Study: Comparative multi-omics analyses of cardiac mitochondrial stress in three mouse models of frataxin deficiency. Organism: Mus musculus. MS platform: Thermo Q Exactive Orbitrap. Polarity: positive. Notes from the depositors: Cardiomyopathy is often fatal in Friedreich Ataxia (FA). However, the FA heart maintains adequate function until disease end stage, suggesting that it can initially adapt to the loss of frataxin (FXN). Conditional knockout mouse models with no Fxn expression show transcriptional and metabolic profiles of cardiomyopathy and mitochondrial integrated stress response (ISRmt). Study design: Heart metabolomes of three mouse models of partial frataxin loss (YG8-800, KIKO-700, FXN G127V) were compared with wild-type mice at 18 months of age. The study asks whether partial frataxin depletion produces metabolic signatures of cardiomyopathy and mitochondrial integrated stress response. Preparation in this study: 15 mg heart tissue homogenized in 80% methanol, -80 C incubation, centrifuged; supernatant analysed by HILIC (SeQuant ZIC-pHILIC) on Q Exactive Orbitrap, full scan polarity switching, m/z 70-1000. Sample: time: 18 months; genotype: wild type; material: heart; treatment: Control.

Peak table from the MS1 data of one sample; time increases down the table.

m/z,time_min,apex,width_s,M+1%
110.060,11.33,3.4e4,11,-
105.074,11.35,6.7e4,11,-
177.106,11.35,6.4e4,6,-
213.159,11.35,5.6e4,16,-
366.143,11.35,5.6e4,7,-
232.129,11.35,4.4e4,6,-
984.218,11.35,3.9e4,11,-
142.061,11.35,3.8e4,6,-
147.055,11.35,3.7e4,5,-
383.217,11.35,3.6e4,11,-
290.079,11.37,9.7e4,19,-
962.236,11.37,8.8e4,7,-
219.108,11.37,7.9e4,8,-
246.110,11.37,6.3e4,21,-
633.191,11.37,5.9e4,5,-
181.028,11.37,5.6e4,12,-
165.113,11.37,4.8e4,8,-
143.081,11.37,4.8e4,16,-
181.044,11.37,4.2e4,6,-
225.072,11.37,3.9e4,7,-
152.070,11.37,3.7e4,10,-
108.055,11.37,3.7e4,14,-
270.148,11.37,3.6e4,7,-
326.108,11.39,5.1e5,11,15
233.059,11.39,4.7e5,13,-
76.021,11.39,1.5e5,12,-
291.064,11.39,1.5e5,13,-
922.258,11.39,7.0e4,7,-
120.102,11.39,6.9e4,12,-
283.041,11.39,5.2e4,8,-
269.080,11.39,3.8e4,6,-
97.076,11.39,3.8e4,16,-
501.168,11.39,3.2e4,8,-
677.136,11.41,2.1e5,14,27
290.087,11.41,2.0e5,8,-
162.022,11.41,1.7e5,14,-
77.021,11.41,1.5e5,12,-
262.150,11.41,1.4e5,10,-
245.059,11.41,1.1e5,11,-
513.139,11.41,1.1e5,12,-
289.162,11.41,9.3e4,8,-
142.032,11.41,8.9e4,10,-
340.080,11.41,8.7e4,10,-
132.066,11.41,6.0e4,4,-
343.164,11.41,5.7e4,8,-
76.020,11.41,5.6e4,11,-
284.099,11.41,5.5e4,8,-
303.177,11.41,5.4e4,6,-
157.074,11.41,4.9e4,5,-
262.128,11.41,4.5e4,11,-
94.052,11.41,4.3e4,7,-
699.116,11.41,4.0e4,11,-
172.071,11.43,4.1e5,10,-
323.101,11.43,1.4e5,12,-
275.171,11.43,1.3e5,10,-
358.073,11.43,7.8e4,8,-
386.068,11.43,6.3e4,5,-
166.050,11.43,5.4e4,6,-
187.108,11.43,4.5e4,5,-
490.225,11.43,4.2e4,10,-
155.081,11.43,4.0e4,11,-
95.060,11.45,4.2e5,372,-
306.075,11.45,3.0e5,33,19
157.080,11.45,2.2e5,40,-
177.033,11.45,1.4e5,12,-
250.093,11.45,1.3e5,30,-
659.138,11.45,9.3e4,8,-
347.050,11.45,8.3e4,13,-
175.071,11.45,7.7e4,7,-
248.170,11.45,6.6e4,16,-
613.158,11.45,6.3e4,5,-
213.123,11.45,6.0e4,6,-
112.087,11.47,3.7e5,27,-
233.149,11.47,3.7e5,8,-
189.087,11.47,1.8e5,12,-
254.069,11.47,1.4e5,12,-
541.160,11.47,9.9e4,10,-
473.161,11.47,9.7e4,7,-
100.112,11.47,8.4e4,8,-
161.137,11.47,7.6e4,8,-
166.086,11.47,6.4e4,7,-
221.110,11.47,5.8e4,10,-
74.096,11.49,2.7e5,403,-
335.063,11.49,2.6e5,12,-
261.155,11.49,2.1e5,9,-
249.108,11.49,2.0e5,7,-
401.139,11.49,1.5e5,21,-
282.118,11.49,1.4e5,7,-
180.086,11.49,1.3e5,8,-
110.071,11.49,1.2e5,18,-
471.182,11.49,8.4e4,12,-
168.069,11.49,7.9e4,25,-
252.107,11.49,6.9e4,4,-
248.091,11.49,3.9e4,14,-
352.054,11.51,2.5e5,13,-
234.145,11.51,1.5e5,8,-
345.140,11.51,1.1e5,14,-
637.231,11.51,1.1e5,5,-
125.107,11.51,1.0e5,51,-
186.034,11.51,9.0e4,64,-
89.071,11.51,8.1e4,19,-
228.232,11.51,8.1e4,59,-
477.113,11.51,7.9e4,9,-
139.050,11.51,7.9e4,64,-
74.023,11.51,4.1e4,6,-
120.056,11.51,3.6e4,50,-
170.042,11.53,3.9e5,9,-
158.096,11.53,3.2e5,410,-
226.037,11.53,2.1e5,11,-
170.092,11.53,1.7e5,43,-
85.028,11.53,1.6e5,9,-
75.031,11.53,1.5e5,8,-
148.499,11.53,1.3e5,11,-
172.152,11.53,1.3e5,410,-
666.131,11.53,1.2e5,7,-
169.079,11.53,1.1e5,12,-
354.285,11.53,7.4e4,32,-
273.075,11.53,3.8e4,8,-
447.026,11.53,3.6e4,16,-
464.135,11.53,3.3e4,12,-
82.065,11.53,3.0e4,12,-
448.029,11.53,2.8e4,12,-
317.083,11.55,3.4e5,9,-
172.060,11.55,3.3e5,9,-
202.123,11.55,1.9e5,29,-
103.062,11.55,1.0e5,7,-
594.398,11.55,9.9e4,11,-
138.066,11.55,9.7e4,222,-
195.088,11.55,9.0e4,27,-
310.112,11.55,8.0e4,7,-
80.049,11.55,7.7e4,12,-
345.105,11.55,7.2e4,8,-
357.122,11.55,3.5e4,8,-
374.036,11.55,3.4e4,6,-
220.025,11.57,1.9e5,8,-
435.127,11.57,1.9e5,8,-
130.043,11.57,1.3e5,14,-
84.042,11.57,1.3e5,5,-
117.066,11.57,1.1e5,32,-
345.083,11.57,1.1e5,9,-
339.064,11.57,1.1e5,7,-
213.094,11.57,1.0e5,27,-
322.070,11.57,9.7e4,31,-
185.165,11.57,9.2e4,425,-
318.177,11.57,7.2e4,4,-
319.080,11.57,6.5e4,8,-
488.106,11.57,4.7e4,9,-
288.074,11.59,3.9e5,10,-
359.148,11.59,3.8e5,15,-
345.095,11.59,1.8e5,8,-
466.124,11.59,1.5e5,7,-
652.228,11.59,1.5e5,7,-
148.011,11.59,1.5e5,11,-
174.128,11.59,1.2e5,22,-
310.056,11.59,1.2e5,10,-
392.034,11.59,1.0e5,6,-
239.102,11.59,8.4e4,13,-
317.095,11.59,8.3e4,10,-
339.077,11.59,7.9e4,10,-
613.178,11.59,7.3e4,7,-
309.165,11.59,7.2e4,12,-
557.079,11.59,6.2e4,10,-
153.066,11.59,5.8e4,8,-
279.093,11.59,3.6e4,62,-
293.084,11.61,3.4e5,12,15
208.064,11.61,1.6e5,8,-
152.038,11.61,1.6e5,11,-
274.103,11.61,1.3e5,10,-
306.129,11.61,8.7e4,8,-
361.059,11.61,6.9e4,7,-
318.084,11.61,5.5e4,9,-
184.090,11.61,5.5e4,18,-
213.123,11.61,5.4e4,138,-
131.082,11.61,5.0e4,225,-
290.072,11.61,4.3e4,8,-
274.068,11.63,4.2e5,11,8
296.050,11.63,1.5e5,10,-
206.048,11.63,1.5e5,11,-
227.060,11.63,8.7e4,71,-
436.139,11.63,7.7e4,15,-
242.006,11.63,5.9e4,8,-
115.063,11.63,4.9e4,25,-
130.061,11.63,4.9e4,16,-
108.056,11.63,4.6e4,32,-
172.169,11.63,4.0e4,41,-
347.167,11.63,3.7e4,7,-
318.129,11.63,3.4e4,7,-
180.105,11.65,1.0e5,88,-
201.087,11.65,5.4e4,4,-
262.151,11.65,4.8e4,13,-
386.192,11.65,3.8e4,5,-
373.208,11.65,3.7e4,10,-
169.986,11.65,3.1e4,16,-
135.048,11.67,4.6e5,5,-
88.039,11.67,4.5e5,5,-
144.066,11.67,3.6e5,10,-
442.185,11.67,3.3e5,10,17
288.119,11.67,1.1e5,16,-
319.119,11.67,8.7e4,26,-
85.345,11.67,6.1e4,12,-
303.067,11.67,5.5e4,6,-
160.097,11.67,4.3e4,41,-
403.255,11.67,3.7e4,6,-
232.095,11.67,3.6e4,5,-
289.150,11.67,3.5e4,8,-
70.065,11.67,3.5e4,12,-
349.117,11.67,3.1e4,27,-
511.096,11.69,3.8e5,12,16
790.104,11.69,2.6e5,15,27
559.095,11.69,8.5e4,11,-
185.092,11.69,4.9e4,17,-
533.078,11.69,3.7e4,7,-
98.060,11.69,3.5e4,55,-
271.103,11.71,2.3e5,26,12
273.119,11.71,8.0e4,10,-
281.098,11.71,7.5e4,11,-
229.082,11.71,3.9e4,17,-
147.055,11.71,3.7e4,111,-
133.061,11.71,3.2e4,22,-
304.186,11.71,3.0e4,7,-
134.039,11.73,1.2e5,9,-
326.101,11.73,1.2e5,11,-
115.050,11.73,6.7e4,16,-
812.085,11.73,5.8e4,15,-
82.048,11.73,5.2e4,111,-
343.164,11.73,3.1e4,22,-
178.009,11.75,3.5e5,15,-
84.044,11.75,2.9e5,7,-
204.134,11.75,2.2e5,13,-
285.119,11.75,1.6e5,15,-
289.051,11.75,1.0e5,11,-
135.042,11.75,1.0e5,11,-
328.125,11.75,8.0e4,10,-
291.068,11.75,5.4e4,7,-
424.077,11.75,4.1e4,7,-
308.067,11.75,4.1e4,22,-
345.132,11.75,3.9e4,7,-
292.114,11.75,3.6e4,11,-
422.089,11.75,3.5e4,7,-
329.156,11.75,3.3e4,6,-
289.064,11.75,3.3e4,7,-
257.076,11.75,3.1e4,5,-
74.024,11.77,4.6e5,9,-
175.071,11.77,3.0e5,10,-
345.070,11.77,1.6e5,44,-
267.082,11.77,1.6e5,7,-
167.093,11.77,1.4e5,39,-
132.081,11.77,6.1e4,41,-
259.059,11.77,4.3e4,6,-
291.130,11.77,4.0e4,10,-
126.103,11.77,4.0e4,34,-
212.022,11.77,3.9e4,7,-
311.033,11.77,3.8e4,10,-
263.124,11.77,3.5e4,7,-
311.983,11.77,3.2e4,10,-
147.113,11.77,3.1e4,15,-
318.202,11.79,2.1e5,11,15
527.158,11.79,2.0e5,12,20
156.027,11.79,1.4e5,10,-
156.964,11.79,1.4e5,9,-
270.148,11.79,5.6e4,28,-
161.079,11.79,5.2e4,27,-
233.161,11.79,4.9e4,12,-
290.001,11.79,4.8e4,7,-
288.082,11.79,3.9e4,10,-
401.044,11.79,3.8e4,6,-
136.067,11.79,3.8e4,25,-
306.941,11.79,3.6e4,5,-
372.176,11.79,3.1e4,6,-
333.028,11.79,3.1e4,10,-
196.080,11.79,3.1e4,56,-
149.081,11.79,2.9e4,7,-
234.108,11.79,2.8e4,21,-
276.119,11.81,5.1e5,11,13
306.093,11.81,3.3e5,12,12
219.097,11.81,2.0e5,10,-
262.139,11.81,1.9e5,12,-
249.108,11.81,1.3e5,10,-
212.084,11.81,1.2e5,14,-
638.213,11.81,9.2e4,10,-
190.071,11.81,6.4e4,15,-
233.076,11.81,5.9e4,7,-
291.040,11.81,3.7e4,10,-
348.047,11.81,3.0e4,11,-
247.129,11.83,2.3e5,10,13
408.090,11.83,1.9e5,9,-
560.161,11.83,1.1e5,27,25
255.058,11.83,7.1e4,9,-
113.000,11.83,6.4e4,10,-
227.031,11.83,4.4e4,10,-
218.125,11.83,4.4e4,10,-
267.024,11.83,4.1e4,11,-
212.109,11.83,3.8e4,14,-
181.083,11.83,3.0e4,17,-
275.135,11.85,2.2e5,11,13
297.034,11.85,1.8e5,11,-
232.037,11.85,7.9e4,21,-
218.113,11.85,4.4e4,35,-
177.062,11.85,3.7e4,9,-
154.086,11.85,3.7e4,37,-
336.077,11.85,3.1e4,5,-
328.075,11.85,3.0e4,6,-
190.118,11.87,2.4e5,10,-
271.045,11.87,9.0e4,10,-
561.156,11.87,3.6e4,10,-
269.026,11.87,3.6e4,8,-
160.076,11.90,4.0e5,37,-
256.093,11.90,3.8e5,11,15
151.087,11.90,2.9e5,15,8
205.082,11.90,2.8e5,10,-
144.102,11.90,2.3e5,11,-
250.051,11.90,1.8e5,27,-
522.203,11.90,1.5e5,22,-
199.044,11.90,1.1e5,9,-
203.053,11.90,7.7e4,6,-
261.121,11.90,7.2e4,10,-
212.053,11.90,6.9e4,9,-
319.161,11.90,5.9e4,10,-
332.156,11.90,5.6e4,10,-
284.099,11.90,5.1e4,29,-
405.199,11.90,4.8e4,14,-
244.079,11.90,4.7e4,5,-
319.016,11.90,4.7e4,8,-
393.298,11.90,3.9e4,10,-
87.055,11.90,3.7e4,40,-
324.045,11.90,3.1e4,15,-
113.090,11.90,2.8e4,14,-
276.155,11.92,3.5e5,9,13
260.197,11.92,3.1e5,15,16
177.102,11.92,2.0e5,27,-
205.118,11.92,1.3e5,9,-
542.068,11.92,1.1e5,21,22
291.702,11.92,8.9e4,19,-
289.162,11.92,6.4e4,8,-
345.249,11.92,5.9e4,13,-
170.081,11.92,4.6e4,8,-
263.061,11.92,4.5e4,6,-
261.155,11.92,3.6e4,9,-
290.146,11.94,2.8e5,9,-
177.087,11.94,8.0e4,14,-
187.108,11.94,7.5e4,38,-
284.086,11.94,7.1e4,13,-
132.082,11.94,4.7e4,13,-
262.092,11.94,4.3e4,13,-
92.070,11.94,3.4e4,27,-
128.953,11.94,3.2e4,5,-
192.113,11.94,3.0e4,11,-
216.985,11.96,1.8e5,9,-
335.135,11.96,1.8e5,13,16
280.102,11.96,1.2e5,13,-
304.161,11.96,1.1e5,13,-
637.135,11.96,6.9e4,22,-
165.066,11.96,4.3e4,36,-
416.071,11.96,3.9e4,6,-
185.990,11.96,3.5e4,6,-
443.058,11.96,2.9e4,10,-
470.144,11.98,1.3e5,14,-
326.101,11.98,1.2e5,12,-
157.170,11.98,7.4e4,40,-
562.095,11.98,6.4e4,9,-
165.113,11.98,5.5e4,237,-
315.158,11.98,4.6e4,37,-
390.082,11.98,3.6e4,10,-
272.980,11.98,3.3e4,19,-
268.103,12.00,1.1e5,25,-
358.003,12.00,5.9e4,8,-
106.086,12.00,4.4e4,36,-
220.004,12.00,3.9e4,12,-
374.006,12.00,3.8e4,9,-
541.146,12.00,2.9e4,11,-
292.102,12.02,4.4e5,11,12
252.072,12.02,2.4e5,10,-
477.041,12.02,7.9e4,10,-
305.027,12.02,7.6e4,9,-
530.018,12.02,5.7e4,11,-
142.031,12.02,4.7e4,7,-
319.124,12.02,4.5e4,7,-
282.035,12.02,4.3e4,10,-
449.110,12.02,2.9e4,9,-
336.022,12.04,3.1e5,11,-
144.982,12.04,3.1e5,47,-
164.008,12.04,2.0e5,15,-
455.059,12.04,1.7e5,9,-
353.114,12.04,1.4e5,12,-
190.097,12.04,1.2e5,47,-
205.035,12.04,1.0e5,14,-
126.066,12.04,7.3e4,333,-
424.064,12.04,5.8e4,9,-
277.139,12.04,5.5e4,12,-
627.073,12.04,4.0e4,6,-
649.055,12.04,3.7e4,5,-
401.071,12.04,2.9e4,6,-
260.053,12.06,2.9e5,10,7
508.036,12.06,1.7e5,11,-
146.980,12.06,1.5e5,37,-
302.063,12.06,9.9e4,14,-
527.076,12.06,9.7e4,15,-
406.090,12.06,7.1e4,14,-
420.056,12.06,4.8e4,11,-
176.066,12.06,4.6e4,11,-
